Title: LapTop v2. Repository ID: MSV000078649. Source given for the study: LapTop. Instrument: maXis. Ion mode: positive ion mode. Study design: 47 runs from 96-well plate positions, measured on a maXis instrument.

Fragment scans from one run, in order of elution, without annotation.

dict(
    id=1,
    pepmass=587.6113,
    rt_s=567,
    x=np.array([129.9870, 158.9608, 204.8432, 226.9584, 249.1596, 264.9412, 273.1408, 275.1525, 287.1584, 296.9626, 314.0721, 329.2172, 331.2191, 333.1617, 333.2057, 385.2032, 406.9035, 483.3618, 562.3738, 584.4050, 585.4513]),
    abundance=np.array([34, 36, 50, 34, 46, 51, 39, 35, 35, 42, 53, 49, 44, 36, 100, 31, 32, 41, 40, 36, 92])
)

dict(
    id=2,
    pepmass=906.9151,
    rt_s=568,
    x=np.array([226.9517, 265.9665, 294.9365, 299.0841, 337.1105, 351.0277, 362.9234, 389.2650, 430.9153, 435.3255, 469.9214, 498.8924, 521.8365, 566.8961, 576.9299, 634.8788, 702.8644, 770.8381, 872.6131, 873.1191, 873.6241, 874.1211, 902.6180, 903.6537, 903.6771, 904.1703, 904.6462, 905.1580]),
    abundance=np.array([100, 32, 24, 13, 15, 12, 64, 11, 48, 12, 16, 14, 13, 23, 15, 31, 30, 21, 31, 40, 27, 26, 13, 24, 23, 12, 25, 24])
)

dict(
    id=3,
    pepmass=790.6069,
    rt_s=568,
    x=np.array([129.9906, 158.9672, 158.9962, 198.9579, 205.0768, 226.9523, 362.9266, 401.9531, 423.0866, 430.9192, 447.9067, 459.8888, 682.0969, 756.5257, 757.0283, 757.5308, 757.8710, 758.0361, 758.1057, 758.1747, 758.5197, 760.3193, 765.8729, 787.5819, 788.0603, 788.5740, 788.6401, 790.6148]),
    abundance=np.array([5, 5, 5, 5, 5, 17, 6, 11, 5, 6, 6, 5, 6, 67, 100, 26, 5, 11, 6, 5, 7, 6, 5, 9, 11, 13, 6, 5])
)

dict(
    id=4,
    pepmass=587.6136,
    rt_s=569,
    x=np.array([158.9636, 163.9029, 211.1208, 226.9539, 239.1633, 243.9381, 254.1966, 260.1502, 265.9587, 265.9977, 287.1623, 294.9377, 313.0266, 316.2257, 318.2516, 330.1924, 333.2078, 333.2399, 334.2026, 348.2430, 440.3439, 470.0466, 482.8203, 499.3181, 503.3386, 519.1422, 585.4924]),
    abundance=np.array([45, 43, 50, 100, 46, 43, 48, 43, 45, 49, 39, 50, 49, 48, 48, 48, 100, 62, 58, 45, 39, 52, 39, 50, 42, 58, 45])
)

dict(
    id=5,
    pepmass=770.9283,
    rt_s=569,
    x=np.array([131.1697, 158.9648, 218.1239, 226.9510, 265.9602, 265.9847, 294.9485, 309.2000, 362.9267, 368.0776, 430.9149, 431.9258, 470.3312, 487.2962, 496.3808, 498.8970, 566.8860, 572.5356, 573.5452, 590.5556, 608.6150, 634.8696, 641.4487, 734.9985, 753.6158, 767.6000, 768.5586, 768.6215]),
    abundance=np.array([8, 28, 10, 100, 15, 15, 8, 8, 43, 8, 50, 13, 9, 8, 8, 18, 10, 12, 9, 9, 9, 9, 9, 12, 8, 15, 13, 9])
)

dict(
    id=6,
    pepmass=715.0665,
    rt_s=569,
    x=np.array([195.0005, 226.9485, 236.9848, 238.0974, 245.2350, 265.9633, 270.9796, 278.0366, 304.9800, 359.2346, 427.2566, 429.1659, 430.9115, 431.2786, 457.3677, 634.8819, 648.4656, 668.5167, 679.4559, 680.4812, 680.9548, 681.4810, 711.4841, 711.5757, 712.5057, 712.5687, 713.0081, 713.5336]),
    abundance=np.array([36, 89, 33, 40, 36, 79, 34, 38, 38, 34, 35, 40, 54, 43, 38, 36, 36, 44, 62, 34, 38, 34, 51, 48, 70, 41, 38, 100])
)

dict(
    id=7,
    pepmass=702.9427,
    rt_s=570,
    x=np.array([71.0255, 90.9792, 129.9808, 142.9472, 158.9645, 158.9917, 165.0510, 179.1454, 184.8918, 221.9621, 226.9514, 227.9502, 234.1410, 244.9461, 269.0688, 294.9268, 323.0311, 333.9583, 362.9293, 365.1315, 371.2903, 480.8182, 634.8699, 635.5114, 687.7767, 698.9821, 699.4825, 700.4734]),
    abundance=np.array([14, 8, 8, 8, 57, 9, 8, 9, 12, 8, 100, 14, 10, 9, 8, 9, 8, 8, 40, 17, 10, 9, 8, 9, 10, 9, 8, 9])
)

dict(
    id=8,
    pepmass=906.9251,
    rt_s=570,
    x=np.array([156.9846, 158.9642, 226.9528, 227.9584, 265.9622, 287.1227, 294.9292, 294.9550, 304.9897, 313.2632, 345.8990, 362.9254, 363.9297, 366.1888, 396.9427, 400.7910, 401.9280, 420.8874, 430.9132, 431.9186, 432.9117, 498.8987, 514.2980, 836.6467, 872.6216, 873.1115, 904.1487, 904.6674]),
    abundance=np.array([10, 40, 100, 20, 21, 12, 18, 15, 10, 10, 11, 41, 17, 10, 13, 10, 10, 10, 29, 18, 10, 15, 12, 13, 24, 21, 10, 12])
)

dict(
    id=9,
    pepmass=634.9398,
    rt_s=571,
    x=np.array([90.9799, 100.0823, 100.1121, 147.9599, 158.9651, 159.0298, 197.9731, 226.9140, 226.9533, 227.9459, 245.0652, 261.1150, 294.9429, 295.1000, 301.2153, 319.1980, 362.9120, 363.9521, 437.1924, 527.0043, 555.6405, 569.3266, 600.4196, 613.0322, 613.0912, 626.5521, 631.9293, 632.7694]),
    abundance=np.array([8, 7, 8, 8, 56, 9, 8, 9, 100, 7, 8, 8, 13, 7, 7, 6, 11, 9, 7, 8, 8, 10, 11, 7, 9, 8, 8, 7])
)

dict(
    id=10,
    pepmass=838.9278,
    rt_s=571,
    x=np.array([158.9634, 226.9531, 265.9584, 294.9359, 346.2960, 362.9245, 363.9280, 364.9202, 430.9150, 431.0037, 431.9185, 432.9116, 498.9041, 525.0797, 538.0265, 541.4544, 566.8881, 566.9803, 567.9153, 634.8813, 639.1130, 702.8647, 756.5380, 770.8616, 801.6030, 835.6039, 836.0784, 837.1255]),
    abundance=np.array([11, 100, 11, 7, 7, 55, 6, 7, 64, 7, 10, 7, 20, 6, 6, 6, 20, 8, 8, 11, 6, 13, 7, 23, 8, 7, 11, 7])
)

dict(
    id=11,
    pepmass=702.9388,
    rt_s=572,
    x=np.array([90.9785, 95.9287, 129.9876, 139.0775, 158.9641, 184.8931, 193.8676, 217.1015, 226.9526, 235.0891, 248.1039, 265.9507, 293.0948, 307.1144, 338.1041, 347.2258, 362.9254, 363.9214, 402.2467, 443.3228, 573.3858, 608.4373, 621.7381, 631.4695, 663.6146, 671.5320, 699.0213, 700.5126]),
    abundance=np.array([10, 6, 5, 6, 36, 5, 5, 5, 100, 5, 5, 5, 5, 5, 7, 6, 9, 5, 5, 5, 6, 6, 6, 5, 5, 6, 5, 5])
)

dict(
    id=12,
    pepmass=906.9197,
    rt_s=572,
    x=np.array([158.9659, 158.9897, 226.9538, 227.9574, 265.9713, 294.9492, 312.1847, 362.9271, 364.9313, 426.2117, 430.9173, 430.9768, 431.9244, 498.9036, 499.9132, 562.4985, 566.8890, 610.2388, 634.8792, 702.8810, 738.5062, 770.8653, 872.6263, 873.1085, 873.1964, 873.6047, 903.6734, 904.6821]),
    abundance=np.array([21, 11, 68, 11, 19, 12, 14, 100, 11, 12, 58, 12, 21, 30, 12, 12, 27, 13, 32, 25, 12, 13, 12, 35, 11, 23, 17, 15])
)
